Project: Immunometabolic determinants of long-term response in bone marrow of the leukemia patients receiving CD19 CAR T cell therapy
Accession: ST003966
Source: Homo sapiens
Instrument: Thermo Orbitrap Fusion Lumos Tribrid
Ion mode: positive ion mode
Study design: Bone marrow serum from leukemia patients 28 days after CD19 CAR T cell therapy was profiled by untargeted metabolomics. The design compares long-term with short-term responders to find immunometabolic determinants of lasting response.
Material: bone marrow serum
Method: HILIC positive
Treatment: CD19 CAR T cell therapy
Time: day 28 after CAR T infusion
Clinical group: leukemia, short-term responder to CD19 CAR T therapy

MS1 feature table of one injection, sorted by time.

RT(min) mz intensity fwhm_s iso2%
1.00 423.384 1.3e6 3 -
1.00 482.405 1.1e6 3 -
1.01 255.113 9.6e5 3 -
1.01 126.136 8.6e5 17 -
1.01 553.483 8.3e5 4 -
1.02 505.425 2.0e6 2 -
1.02 107.085 1.9e6 4 -
1.02 121.101 1.3e6 3 -
1.02 135.117 1.2e6 3 -
1.02 419.352 8.1e5 6 -
1.02 106.065 7.2e5 4 -
1.03 161.132 1.8e6 4 -
1.04 447.347 1.9e6 3 -
1.04 610.504 1.8e6 2 -
1.04 503.410 1.7e6 2 -
1.07 789.617 1.8e6 2 -
1.07 430.301 1.8e6 2 -
1.07 767.578 1.3e6 2 -
1.07 769.594 1.3e6 2 -
1.07 742.575 1.0e6 2 -
1.07 84.397 9.6e5 2 -
1.08 256.300 1.2e6 3 -
1.10 729.590 1.7e6 2 -
1.10 731.605 8.3e5 2 -
1.11 675.543 1.7e6 7 -
1.11 126.136 9.2e5 67 -
1.11 673.527 7.1e5 7 -
1.11 689.559 6.4e5 8 -
1.11 755.542 4.2e5 6 -
1.12 80.131 7.0e5 23 -
1.12 735.570 3.2e5 6 -
1.13 428.373 7.8e5 3 -
1.13 577.483 3.7e5 3 -
1.13 200.237 2.8e5 4 -
1.13 313.274 2.5e5 3 -
1.13 793.594 2.2e5 3 -
1.14 283.108 8.9e5 7 -
1.14 237.170 3.8e5 7 -
1.14 796.581 2.8e5 3 -
1.15 472.347 2.7e5 3 -
1.15 745.593 2.7e5 3 -
1.15 376.260 2.2e5 3 -
1.15 181.170 2.0e5 3 -
1.15 768.553 2.4e5 5 -
1.16 74.096 1.8e6 6 -
1.16 731.541 9.0e5 9 -
1.16 586.274 7.7e5 6 -
1.16 235.163 4.6e5 6 -
1.16 580.416 4.1e5 10 -
1.16 116.071 3.5e5 7 -
1.16 343.252 3.3e5 4 -
1.16 770.567 2.3e5 6 -
1.17 124.087 1.5e6 6 -
1.17 98.984 5.9e5 10 -
1.17 507.368 5.4e5 6 -
1.17 572.370 4.3e5 4 -
1.17 86.954 2.6e5 5 -
1.17 447.347 2.5e5 3 -
1.17 467.373 2.3e5 3 -
1.17 218.081 2.3e5 6 -
1.17 154.086 1.9e5 13 -
1.18 125.000 4.5e5 8 -
1.19 510.355 1.6e6 4 -
1.19 342.248 1.6e6 6 -
1.19 281.196 1.5e6 6 -
1.19 568.340 1.3e6 4 -
1.19 102.128 1.2e6 24 -
1.19 325.222 1.1e6 5 -
1.19 474.327 9.4e5 5 -
1.19 284.207 7.8e5 9 -
1.19 382.120 6.5e5 6 -
1.19 550.387 5.2e5 5 -
1.19 369.248 4.5e5 5 -
1.19 422.327 4.0e5 3 -
1.19 500.361 3.8e5 6 -
1.19 86.060 3.6e5 10 -
1.19 431.304 3.5e5 5 -
1.19 580.918 3.0e5 7 -
1.19 185.077 2.1e5 5 -
1.19 126.111 2.0e5 4 -
1.20 570.355 1.2e6 4 -
1.20 398.327 1.1e6 5 -
1.20 518.322 8.2e5 3 -
1.20 209.138 6.8e5 6 -
1.20 508.376 5.9e5 4 -
1.20 245.140 5.6e5 6 -
1.20 506.360 4.6e5 4 -
1.20 551.897 3.9e5 4 -
1.20 169.133 3.6e5 6 -
1.20 344.228 3.5e5 9 -
1.20 199.001 2.9e5 8 -
1.20 177.077 2.8e5 5 -
1.20 228.020 2.8e5 9 -
1.20 300.290 2.8e5 5 -
1.20 106.086 2.6e5 13 -
1.20 508.340 2.5e5 2 -
1.20 257.163 2.5e5 3 -
1.20 383.264 2.3e5 8 -
1.20 682.484 2.3e5 5 -
1.20 224.176 1.8e5 5 -
1.21 372.259 2.0e6 4 -
1.21 311.207 1.6e6 3 -
1.21 114.091 1.5e6 6 -
1.21 137.071 1.4e6 4 -
1.21 416.286 1.4e6 3 -
1.21 130.159 9.8e5 12 -
1.21 305.161 9.6e5 4 -
1.21 223.154 6.7e5 9 -
1.21 460.312 6.4e5 7 -
1.21 370.295 5.7e5 3 -
1.21 542.323 5.3e5 3 -
1.21 355.232 4.4e5 3 -
1.21 504.339 3.9e5 5 -
1.21 219.175 3.1e5 6 -
1.21 179.128 2.4e5 9 -
1.21 84.081 2.0e5 4 -
1.22 536.390 2.9e5 9 -
1.22 104.992 2.8e5 9 -
1.22 95.060 1.7e5 7 -
1.23 493.353 4.5e5 6 -
1.23 701.336 3.4e5 13 -
1.23 471.340 2.9e5 5 -
1.23 609.436 2.5e5 3 -
1.23 492.364 2.3e5 3 -
1.23 631.952 1.8e5 4 -
1.23 485.258 1.7e5 5 -
1.24 97.076 8.8e5 33 -
1.24 384.772 8.4e5 5 -
1.24 256.851 6.6e5 3 -
1.24 551.394 5.3e5 8 -
1.24 544.387 4.5e5 3 -
1.24 558.402 4.4e5 4 -
1.24 602.429 4.2e5 5 -
1.24 156.138 3.9e5 5 -
1.24 218.154 3.0e5 4 -
1.24 587.425 3.0e5 11 -
1.24 362.157 2.9e5 5 -
1.24 438.379 2.8e5 5 -
1.24 142.123 2.6e5 8 -
1.24 97.040 2.6e5 13 -
1.24 120.081 2.1e5 6 -
1.25 294.134 1.7e6 96 -
1.25 573.408 5.5e5 7 -
1.25 595.422 5.1e5 6 -
1.25 624.442 4.6e5 6 -
1.25 172.133 3.1e5 11 -
1.25 514.376 3.0e5 7 -
1.25 653.463 2.8e5 5 -
1.25 675.476 2.7e5 8 -
1.25 442.319 2.0e5 5 -
1.25 101.060 2.0e5 4 -
1.25 338.342 1.9e5 5 -
1.25 376.259 1.7e5 5 -
1.26 352.321 6.7e5 24 -
1.26 646.454 4.3e5 4 -
1.26 322.295 3.2e5 24 -
1.26 464.332 3.0e5 7 -
1.26 726.510 2.7e5 4 -
1.26 336.326 2.6e5 6 -
1.26 298.223 2.6e5 2 -
1.26 748.521 2.3e5 5 -
1.26 355.284 2.3e5 4 -
1.26 242.212 2.2e5 7 -
1.26 379.175 2.1e5 4 -
1.26 330.264 1.7e5 3 -
1.26 198.149 1.7e5 5 -
1.27 400.291 9.4e5 5 -
1.27 289.257 3.4e5 22 -
1.27 416.265 3.1e5 10 -
1.27 352.306 3.1e5 22 -
1.27 415.212 2.7e5 20 -
1.27 310.201 2.1e5 4 -
1.27 680.480 2.1e5 4 -
1.27 604.426 1.9e5 3 -
1.27 271.014 1.8e5 6 -
1.28 114.091 1.3e6 5 -
1.28 199.169 1.2e6 2 -
1.28 181.159 7.7e5 6 -
1.28 264.176 4.2e5 7 -
1.28 295.137 3.7e5 15 -
1.28 515.868 2.5e5 5 -
1.28 396.348 1.7e5 4 -
1.29 255.232 1.6e5 4 -
1.30 271.144 9.6e5 2 -
1.30 445.178 8.9e5 110 -
1.30 325.222 8.1e5 6 -
1.30 444.317 7.1e5 6 -
1.30 361.222 5.4e5 2 -
1.30 566.400 4.3e5 9 -
1.30 639.448 3.5e5 7 -
1.30 146.980 3.0e5 6 -
1.30 380.337 2.2e5 6 -
1.31 123.055 1.8e6 2 -
1.31 74.060 1.7e6 5 -
1.31 241.097 7.9e5 2 -
1.31 255.113 7.6e5 2 -
1.31 225.102 6.9e5 2 -
1.31 253.097 6.0e5 2 -
1.31 378.170 4.5e5 21 -
1.31 261.160 3.8e5 96 -
1.31 328.110 3.5e5 26 -
1.31 668.469 3.4e5 5 -
1.31 239.118 3.1e5 2 -
1.31 546.384 2.8e5 5 -
1.31 276.196 2.6e5 7 -
1.31 229.199 2.0e5 7 -
1.32 191.998 1.6e6 11 -
1.32 193.995 1.1e6 12 -
1.32 342.249 1.0e6 5 -
1.32 484.254 7.2e5 24 -
1.32 356.168 6.6e5 4 -
1.32 301.118 6.4e5 3 -
1.32 171.138 5.2e5 4 -
1.32 153.127 4.9e5 6 -
1.32 291.253 4.1e5 20 -
1.32 285.123 3.8e5 3 -
1.32 617.435 3.6e5 10 -
1.32 610.427 3.3e5 6 -
1.32 720.004 3.1e5 5 -
1.32 250.025 2.5e5 6 -
1.32 514.878 1.6e5 3 -
1.33 313.274 1.2e6 3 -
1.33 179.143 7.8e5 7 -
1.33 253.165 7.4e5 6 -
1.33 573.451 6.8e5 6 -
1.33 592.494 6.1e5 3 -
1.33 135.117 5.5e5 7 -
1.33 588.414 5.0e5 4 -
1.33 151.112 4.0e5 9 -
1.33 235.242 4.0e5 3 -
1.33 537.379 3.6e5 6 -
1.33 639.948 2.9e5 6 -
1.33 198.185 2.6e5 11 -
1.33 84.081 2.0e5 2 -
1.34 118.065 2.0e6 9 -
1.34 238.144 1.1e6 74 -
1.34 431.352 1.1e6 6 -
1.34 558.473 1.1e6 3 -
1.34 495.404 8.8e5 8 -
1.34 505.425 8.8e5 9 -
1.34 460.204 6.8e5 64 -
1.34 123.117 6.4e5 8 -
1.34 80.049 6.4e5 9 -
1.34 619.491 5.2e5 6 -
1.34 128.107 5.2e5 70 -
1.34 314.218 4.9e5 6 -
1.34 175.148 4.7e5 6 -
1.34 264.143 4.4e5 8 -
1.34 147.080 4.1e5 55 -
1.34 485.357 4.1e5 10 -
1.34 563.429 3.7e5 9 -
1.34 742.016 3.4e5 3 -
1.34 690.480 3.3e5 14 -
1.34 305.269 3.2e5 25 -
1.34 195.138 3.0e5 11 -
1.34 144.102 2.9e5 10 -
1.34 486.345 2.8e5 7 -
1.35 597.509 1.9e6 6 -
1.35 403.357 1.6e6 6 -
1.35 547.436 8.8e5 5 -
1.35 161.132 6.3e5 7 -
1.35 253.216 6.2e5 4 -
1.35 346.222 5.1e5 23 -
1.35 97.065 4.8e5 14 -
1.35 590.411 4.3e5 3 -
1.35 293.211 4.2e5 12 -
1.35 536.431 3.8e5 4 -
1.35 463.378 3.5e5 3 -
1.35 167.107 3.3e5 5 -
1.36 449.363 1.8e6 6 -
1.36 415.357 1.4e6 3 -
1.36 561.487 1.2e6 6 -
1.36 493.389 1.1e6 7 -
1.36 557.457 1.1e6 7 -
1.36 178.291 9.1e5 5 -
1.36 261.222 8.8e5 5 -
1.36 389.341 8.7e5 8 -
1.36 105.070 7.7e5 9 -
1.36 591.462 7.3e5 6 -
1.36 484.400 6.2e5 4 -
1.36 163.148 6.0e5 9 -
1.36 421.368 5.1e5 5 -
1.36 413.342 4.8e5 3 -
1.36 617.475 4.7e5 5 -
1.36 632.439 4.3e5 5 -
1.36 661.461 4.0e5 3 -
1.36 235.206 3.9e5 5 -
1.36 293.248 3.9e5 5 -
1.36 307.263 3.7e5 5 -
1.36 457.368 3.7e5 5 -
1.36 529.425 3.7e5 4 -
1.36 554.441 3.4e5 6 -
1.36 375.362 3.4e5 4 -
1.36 510.415 3.4e5 5 -
1.36 545.420 3.3e5 2 -
1.36 131.086 3.1e5 6 -
1.36 589.446 3.1e5 4 -
1.36 269.211 3.1e5 8 -
1.36 712.496 3.1e5 5 -
1.36 177.091 2.9e5 21 -
1.36 217.195 2.9e5 3 -
1.36 574.455 2.8e5 5 -
1.36 555.442 2.8e5 5 -
1.36 683.474 2.6e5 3 -
1.36 125.096 2.6e5 14 -
1.36 191.070 2.6e5 33 -
1.36 234.149 2.0e5 7 -
1.36 272.149 1.9e5 7 -
1.37 149.096 1.9e6 64 -
1.37 91.054 1.8e6 8 -
1.37 225.185 1.8e6 3 -
1.37 295.227 1.5e6 6 -
1.37 109.101 1.4e6 6 -
1.37 81.070 1.3e6 6 -
1.37 315.253 1.0e6 5 -
1.37 189.164 1.0e6 5 -
1.37 421.332 1.0e6 4 -
1.37 419.352 9.8e5 3 -
1.37 610.504 9.4e5 5 -
1.37 549.451 9.1e5 6 -
1.37 377.341 9.0e5 2 -
1.37 439.342 8.7e5 3 -
1.37 455.373 8.7e5 2 -
1.37 119.085 8.4e5 6 -
1.37 475.378 7.3e5 7 -
1.37 488.343 7.3e5 5 -
1.37 401.342 7.2e5 5 -
1.37 445.331 7.0e5 6 -
1.37 133.101 6.7e5 5 -
1.37 107.086 6.7e5 6 -
1.37 451.378 6.4e5 4 -
1.37 291.232 6.0e5 3 -
1.37 121.101 6.0e5 7 -
1.37 165.127 5.7e5 5 -
1.37 193.159 5.5e5 6 -
1.37 246.230 5.2e5 5 -
1.37 586.504 4.8e5 5 -
1.37 264.176 4.7e5 3 -
1.37 147.117 4.7e5 7 -
1.37 387.326 4.7e5 6 -
1.37 533.456 4.2e5 11 -
1.37 93.070 4.2e5 9 -
1.37 149.132 3.9e5 7 -
1.37 305.248 3.9e5 4 -
1.37 433.331 3.8e5 8 -
1.37 106.065 3.8e5 8 -
1.37 568.401 3.7e5 5 -
1.37 265.216 3.6e5 5 -
1.37 139.112 3.6e5 5 -
1.37 313.237 3.6e5 7 -
1.37 446.181 3.5e5 16 -
1.37 79.042 3.5e5 9 -
1.37 533.384 3.3e5 9 -
1.37 197.154 3.3e5 7 -
1.37 137.096 3.1e5 6 -
1.37 111.080 3.0e5 14 -
1.37 510.356 2.7e5 3 -
1.37 155.107 2.7e5 3 -
1.37 79.054 2.5e5 3 -
1.37 187.148 2.4e5 3 -
1.37 109.065 2.3e5 24 -
1.37 287.110 2.3e5 24 -
1.37 538.446 2.1e5 3 -
1.37 183.138 2.1e5 5 -
1.38 593.478 1.6e6 5 -
1.38 447.347 1.6e6 8 -
1.38 517.389 1.1e6 4 -
1.38 491.373 1.0e6 7 -
1.38 477.394 8.7e5 6 -
1.38 197.190 8.5e5 3 -
1.38 567.462 7.4e5 4 -
1.38 551.467 6.7e5 5 -
1.38 482.384 6.2e5 5 -
1.38 419.316 6.1e5 3 -
1.38 473.363 5.7e5 6 -
1.38 417.337 5.3e5 5 -
1.38 431.316 4.9e5 3 -
1.38 507.367 4.8e5 13 -
1.38 121.065 4.7e5 67 -
1.38 403.321 4.6e5 5 -
1.38 568.465 4.5e5 2 -
1.38 441.357 4.4e5 5 -
1.38 248.128 4.3e5 28 -
1.38 407.316 4.3e5 5 -
1.38 461.326 4.2e5 6 -
1.38 483.386 4.0e5 5 -
1.38 375.326 3.7e5 5 -
1.38 581.406 3.7e5 5 -
1.38 734.508 3.7e5 3 -
1.38 453.358 3.6e5 4 -
1.38 391.284 3.5e5 7 -
1.38 349.310 3.3e5 4 -
1.38 575.256 3.3e5 23 -
1.38 395.206 3.3e5 22 -
1.38 485.401 3.2e5 8 -
1.39 463.342 1.6e6 4 -
1.39 386.275 1.5e6 3 -
1.39 377.166 1.5e6 113 -
1.39 501.394 1.1e6 6 -
1.39 535.399 1.1e6 11 -
